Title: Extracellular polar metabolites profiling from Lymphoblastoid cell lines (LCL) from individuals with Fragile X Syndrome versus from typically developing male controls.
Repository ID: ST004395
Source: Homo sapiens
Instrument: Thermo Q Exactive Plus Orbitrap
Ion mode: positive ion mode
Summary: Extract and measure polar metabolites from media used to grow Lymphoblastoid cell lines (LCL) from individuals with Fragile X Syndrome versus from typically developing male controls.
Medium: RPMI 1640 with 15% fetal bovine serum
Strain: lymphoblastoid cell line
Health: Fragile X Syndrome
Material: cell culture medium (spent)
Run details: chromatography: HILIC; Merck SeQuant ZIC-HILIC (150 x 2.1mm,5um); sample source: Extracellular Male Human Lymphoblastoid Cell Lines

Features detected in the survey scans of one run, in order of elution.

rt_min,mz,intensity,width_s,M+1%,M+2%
10.09,232.118,4.8e4,13,-,-
10.09,133.097,3.2e4,16,-,-
10.11,291.129,2.8e5,12,-,-
10.11,382.865,1.2e5,41,-,-
10.11,291.166,1.0e5,14,-,-
10.11,145.051,6.4e4,29,-,-
10.11,402.839,6.1e4,27,-,-
10.11,315.889,5.7e4,41,-,-
10.11,333.140,4.6e4,10,-,-
10.11,360.870,4.4e4,39,-,-
10.11,172.112,3.1e4,19,-,-
10.11,178.058,3.0e4,9,-,-
10.13,262.906,2.9e5,54,-,-
10.13,379.915,1.5e5,55,-,-
10.13,428.275,1.1e5,116,-,-
10.13,266.109,6.3e4,23,-,-
10.13,114.104,5.9e4,45,-,-
10.13,519.370,4.7e4,52,-,-
10.13,165.102,3.6e4,23,-,-
10.16,300.983,1.4e5,33,-,-
10.16,480.829,6.8e4,39,-,-
10.16,364.064,5.9e4,9,-,-
10.16,268.176,4.5e4,9,-,-
10.16,236.149,4.5e4,12,-,-
10.16,160.152,3.7e4,17,-,-
10.16,202.107,3.7e4,23,-,-
10.16,135.080,3.1e4,12,-,-
10.18,124.041,1.9e5,54,-,-
10.18,267.062,1.2e5,19,-,-
10.18,140.126,1.1e5,45,-,-
10.18,74.095,9.9e4,25,-,-
10.18,338.175,7.7e4,13,-,-
10.18,183.974,5.7e4,55,-,-
10.18,322.873,5.4e4,39,-,-
10.18,209.033,4.4e4,13,-,-
10.21,281.938,8.0e4,48,-,-
10.21,120.102,7.7e4,25,-,-
10.21,309.165,4.9e4,15,-,-
10.21,285.200,4.5e4,67,-,-
10.21,212.212,4.2e4,63,-,-
